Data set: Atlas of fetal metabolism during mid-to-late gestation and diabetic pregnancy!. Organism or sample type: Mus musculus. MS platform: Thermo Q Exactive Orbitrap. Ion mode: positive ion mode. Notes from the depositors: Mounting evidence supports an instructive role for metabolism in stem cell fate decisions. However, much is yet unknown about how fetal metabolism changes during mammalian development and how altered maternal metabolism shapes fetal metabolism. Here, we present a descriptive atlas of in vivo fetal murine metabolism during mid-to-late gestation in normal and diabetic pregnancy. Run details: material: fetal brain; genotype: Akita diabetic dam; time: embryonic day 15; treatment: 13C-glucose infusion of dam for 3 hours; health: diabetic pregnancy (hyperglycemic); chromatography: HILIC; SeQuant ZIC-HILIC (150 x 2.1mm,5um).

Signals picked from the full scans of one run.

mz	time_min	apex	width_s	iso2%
154.0967	2.61	3.6e4	19	-
123.0492	2.66	3.2e4	13	-
199.1068	2.66	2.6e4	13	-
509.1816	2.71	6.5e4	41	-
282.2117	2.71	6.1e4	16	-
190.0489	2.71	5.7e4	82	-
155.0807	2.71	5.5e4	57	-
154.0489	2.71	5.3e4	28	-
170.0916	2.71	4.1e4	38	-
172.1516	2.71	4.0e4	223	-
188.0909	2.71	3.8e4	105	-
434.3328	2.71	3.6e4	60	-
235.1163	2.71	3.4e4	124	-
146.0262	2.77	1.6e5	44	-
250.0921	2.77	1.1e5	28	-
174.0752	2.77	9.7e4	51	-
156.1011	2.77	9.3e4	91	-
262.0225	2.77	8.1e4	44	-
147.0756	2.77	3.2e4	25	-
208.1896	2.77	2.9e4	174	-
476.1645	2.77	2.9e4	28	-
291.1899	2.77	2.5e4	19	-
178.0523	2.77	2.3e4	73	-
234.1323	2.82	2.0e5	57	-
380.0848	2.82	5.5e4	48	-
236.0716	2.82	4.5e4	79	-
189.1225	2.82	4.1e4	60	-
256.0574	2.82	3.7e4	66	-
212.0731	2.82	3.4e4	41	-
452.3817	2.82	1.8e4	29	-
304.2980	2.87	8.3e4	44	-
219.1327	2.87	5.3e4	44	-
212.0116	2.87	4.9e4	28	-
210.0784	2.87	3.7e4	35	-
86.9511	2.87	2.7e4	19	-
216.0654	2.87	2.5e4	60	-
124.0388	2.87	2.5e4	13	-
591.3604	2.87	2.4e4	25	-
750.5365	2.87	2.3e4	19	-
810.5254	2.87	1.9e4	25	-
